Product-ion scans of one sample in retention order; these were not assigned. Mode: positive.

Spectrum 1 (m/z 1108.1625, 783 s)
strong (>30%): 1108.163
weak (<5%): 1106.606 1105.987 1105.650 1104.662 1018.206 872.258 774.834 751.430 458.492

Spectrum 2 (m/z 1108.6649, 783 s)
strong (>30%): 1108.665
weak (<5%): 1106.932 1099.601 1060.453 1051.987 221.137 133.086 131.070

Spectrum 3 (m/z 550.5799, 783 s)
strong (>30%): 550.580
weak (<5%): 546.841 536.654 523.551 522.644 507.314 491.299 449.265 441.268 424.733 419.249 393.201 358.950 358.710 336.690 302.177 265.166 254.142 243.154 231.124 221.138 177.113 175.100 155.100 133.085 131.073 89.057 73.066

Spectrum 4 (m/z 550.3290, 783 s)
strong (>30%): 550.328
weak (<5%): 545.824 545.583 545.344 540.648 526.068 524.061 523.804 523.145 478.279 436.008 397.244 358.944 353.215 331.858 331.193 311.206 301.845 287.163 272.823 265.945 265.163 254.135 232.123 221.140 221.106 200.130 199.123 188.103 178.118 177.116 133.086 113.060 89.061 73.029 67.015

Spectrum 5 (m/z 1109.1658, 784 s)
strong (>30%): 1109.165
weak (<5%): 1102.973 1102.826 1060.456 914.259 201.102

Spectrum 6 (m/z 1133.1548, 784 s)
strong (>30%): 1133.156
weak (<5%): 1131.609 1131.430 1130.682 1127.509 912.268

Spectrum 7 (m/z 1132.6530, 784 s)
strong (>30%): 1132.654
weak (<5%): 1130.862 1130.034 1128.864 914.087 92.129

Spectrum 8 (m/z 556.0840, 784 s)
strong (>30%): 556.090
weak (<5%): 552.354 551.312 523.830 504.300 485.968 441.272 412.253 386.469 382.908 323.864 310.192 309.194 294.852 288.180 279.840 265.166 245.776 243.154 238.885 221.140 199.124 199.091 177.111 161.116 146.095 133.086 89.060

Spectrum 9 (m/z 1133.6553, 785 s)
strong (>30%): 1133.657
weak (<5%): 1132.142 1131.560 1131.167 1130.709 1128.522 1107.586 1018.135 986.298 971.185

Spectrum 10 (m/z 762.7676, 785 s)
strong (>30%): 762.769
weak (<5%): 760.797 760.511 760.274 759.601 757.724 756.419 755.886 748.425 730.746 683.871 681.844 663.650 660.524 649.844 167.093

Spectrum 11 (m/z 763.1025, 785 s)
strong (>30%): 763.101
weak (<5%): 760.860 748.741 748.104 741.510 580.934 504.616

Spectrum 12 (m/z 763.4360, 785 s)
strong (>30%): 763.436
weak (<5%): 761.804 761.067 760.137 759.917 759.122 747.438 721.591 715.011 133.088

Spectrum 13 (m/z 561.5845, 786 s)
strong (>30%): 561.584
weak (<5%): 557.332 549.816 545.839 536.981 536.654 528.946 481.263 478.286 471.284 463.263 404.902 375.197 336.952 311.209 309.197 279.825 254.141 243.149 221.140 210.111 205.768 177.114 161.116 146.095 144.081 133.085 117.093 89.060

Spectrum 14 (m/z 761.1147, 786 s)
strong (>30%): 761.114
weak (<5%): 759.080 758.996 758.708 758.279 757.853 757.111 755.576 754.829 753.795 743.255 741.094 740.757 730.863 693.850 640.051 610.896 565.957 553.055 472.414 144.076 79.055

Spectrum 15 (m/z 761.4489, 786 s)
strong (>30%): 761.449
weak (<5%): 759.350 758.541 758.296 741.085 693.690 685.570 682.202 556.889 544.837 493.295 353.198 235.797 177.111 133.090

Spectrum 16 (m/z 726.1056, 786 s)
strong (>30%): 726.104
weak (<5%): 724.414 724.249 723.870 723.604 723.153 722.634 722.166 711.007 708.497 699.770 684.859 667.399 666.874 660.887 631.677 628.318 606.633 576.223 573.851 572.354 537.333 419.257 375.229 317.160 235.151 221.140 188.099 177.109 133.087

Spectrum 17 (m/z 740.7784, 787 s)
strong (>30%): 740.775
weak (<5%): 738.987 738.416 738.365 737.635 737.587 737.354 737.198 735.880 733.873 725.053 724.739 721.869 713.440 712.120 676.054 632.013 617.364 597.356 587.488 573.850 510.813 463.782 342.944 337.040 309.184 221.136 210.115 190.125 131.067 113.060 102.064 89.061 83.047 81.034 80.055

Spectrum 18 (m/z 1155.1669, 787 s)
strong (>30%): 1155.168
weak (<5%): 1153.280 1121.611 805.601

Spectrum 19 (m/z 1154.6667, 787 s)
strong (>30%): 1154.667
weak (<5%): 1152.191 1148.984 1088.413 811.151 166.213 119.912

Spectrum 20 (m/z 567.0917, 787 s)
strong (>30%): 567.094
weak (<5%): 565.353 562.338 555.808 544.348 543.852 538.361 530.299 529.665 529.324 521.325 514.983 479.709 470.944 441.265 421.247 371.230 368.900 353.215 309.189 287.178 279.831 265.167 250.822 243.154 222.142 221.141 199.124 177.113 133.087 102.063 89.060

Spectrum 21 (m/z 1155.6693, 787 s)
strong (>30%): 1155.672
weak (<5%): 1153.731 1153.044 1152.729 1151.187 1117.416 1117.252 1034.739 1029.187 890.061

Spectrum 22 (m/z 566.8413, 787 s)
strong (>30%): 566.846
weak (<5%): 564.021 562.609 562.316 529.326 529.247 514.983 507.558 500.303 485.300 430.746 413.344 411.917 401.422 353.218 323.868 309.189 295.186 280.175 265.163 243.151 222.143 221.117 188.103 177.111 133.087 80.054

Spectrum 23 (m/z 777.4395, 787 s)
strong (>30%): 777.443
weak (<5%): 775.035 774.581 771.118 770.421 766.016 756.637 668.556 618.546 565.325 456.077 109.064

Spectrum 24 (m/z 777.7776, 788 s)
strong (>30%): 777.777
weak (<5%): 775.916 775.684 773.314 769.735 761.621 757.264 725.895 643.150 638.923 552.399 463.260

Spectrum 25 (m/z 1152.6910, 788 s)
strong (>30%): 1152.692
weak (<5%): 1150.883 1150.747 1150.613 1149.720 1148.430 1148.155 1148.045 1147.816 1147.692 1147.529 1147.449 1037.850 1001.663 888.664 796.759 397.239 377.215

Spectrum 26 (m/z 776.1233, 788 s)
strong (>30%): 776.125
weak (<5%): 774.473 773.432 770.452 770.411 770.114 764.615 762.889 760.765 759.909 756.485 755.763 737.529 737.406 731.200 665.915 653.945 580.837 567.293 552.128 254.140 144.074 89.058 82.069

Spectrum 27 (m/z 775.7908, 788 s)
strong (>30%): 775.790
weak (<5%): 774.210 774.113 770.859 768.854 766.347 760.800 760.733 754.660 753.760 745.724 742.743 731.412 703.370 640.286 384.213 255.143 133.102 133.085 111.041

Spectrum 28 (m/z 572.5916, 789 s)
strong (>30%): 572.590
weak (<5%): 566.519 565.994 561.803 561.335 561.143 560.304 507.816 482.276 459.279 458.027 441.772 437.266 433.925 419.255 369.966 336.705 243.150 231.124 221.139 214.124 210.120 199.124 190.121 178.120 177.109 166.094 144.077 131.073 119.085 89.058 73.065 68.018

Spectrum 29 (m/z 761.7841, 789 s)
strong (>30%): 761.786
medium (5-30%): 757.506 133.085
weak (<5%): 760.273 760.154 759.868 758.613 758.324 756.465 755.776 752.980 750.093 747.511 741.441 741.094 738.784 736.769 735.367 699.983 627.546 603.812 507.274 354.226 309.194 233.891 215.068 199.095 175.099 117.090 99.079 89.064 60.081

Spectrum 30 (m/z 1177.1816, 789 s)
strong (>30%): 1177.181
weak (<5%): 1175.428 1170.928 1100.520

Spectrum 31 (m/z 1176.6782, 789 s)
strong (>30%): 1176.680
weak (<5%): 1174.661 1173.604 1171.019 1109.153 648.678

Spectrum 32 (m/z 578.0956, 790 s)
strong (>30%): 578.101
weak (<5%): 573.103 572.843 571.239 567.582 565.839 528.104 456.283 455.944 419.256 376.232 367.893 357.195 353.225 323.871 319.677 309.193 294.829 287.179 281.147 279.847 276.151 275.147 265.166 243.155 222.140 221.139 199.128 177.113 155.100 134.086 133.086 89.060

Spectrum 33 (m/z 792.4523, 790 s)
strong (>30%): 792.451
weak (<5%): 790.790 790.712 790.411 789.927 789.798 789.622 789.066 788.985 782.695 780.836 777.768 724.633 706.646 696.869 690.558 651.894

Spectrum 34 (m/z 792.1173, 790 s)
strong (>30%): 792.118
weak (<5%): 790.329 789.708 789.499 789.393 789.332 788.822 787.443 786.935 786.721 786.582 785.082 783.654 780.828 776.924 770.433 735.173 726.694 702.807 676.678 428.752 305.150

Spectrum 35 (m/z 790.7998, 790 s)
strong (>30%): 790.799
weak (<5%): 788.866 788.605 788.268 787.609 780.347 778.883 778.023 776.066 773.043 769.804 761.170 741.095 722.968 664.363 636.372 636.274 636.065 632.360 613.758 510.268 397.247 357.194 248.084 221.112 115.074

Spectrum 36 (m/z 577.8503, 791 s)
strong (>30%): 577.850
weak (<5%): 556.850 556.323 542.310 529.573 508.069 486.296 484.786 463.247 442.270 367.902 364.727 354.225 309.193 287.175 272.827 265.165 243.157 232.129 221.122 199.126 177.113 146.097 134.093 131.069 124.083 91.077 89.062 87.044

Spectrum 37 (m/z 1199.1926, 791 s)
strong (>30%): 1199.193
weak (<5%): 1197.554 1193.371 1137.903 1087.632 956.867 912.521

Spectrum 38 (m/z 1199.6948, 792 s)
strong (>30%): 1199.695
weak (<5%): 1197.753 1195.875 1193.651 1193.164 1192.558 1176.486 1161.398 1094.739 1053.923 144.097

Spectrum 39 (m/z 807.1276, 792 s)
strong (>30%): 807.128
weak (<5%): 805.590 805.340 804.327 803.787 801.300 801.206 796.596 792.902 785.423 784.293 783.740 769.971 762.071 757.378 745.233 715.865 562.887 531.317 265.142 177.110

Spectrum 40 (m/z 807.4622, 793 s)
strong (>30%): 807.463
medium (5-30%): 804.762
weak (<5%): 805.421 804.562 804.375 804.323 803.104 802.472 801.842 800.210 798.543 796.994 796.465 749.613 745.538 617.600 586.818 583.856 508.920

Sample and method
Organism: Mus musculus
Acquired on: 6545 Q-TOF LC/MS
Preparation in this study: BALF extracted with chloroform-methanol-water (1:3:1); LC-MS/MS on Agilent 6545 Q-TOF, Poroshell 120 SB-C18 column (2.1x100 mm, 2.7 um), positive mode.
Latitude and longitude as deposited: 40.00 N, 83.02 W
Material: bronchoalveolar lavage fluid
Treatment: LPS ARDS plus IL4 engineered EVs
Extract: chloroform-methanol-water (1:3:1)
Health: ARDS model
Title: Metadata upload MSV000089900 -GNPS - Untargeted metabolomics of mice BALF (treatment of ARDS with engineered EVs) (POSITIVE mode)
MassIVE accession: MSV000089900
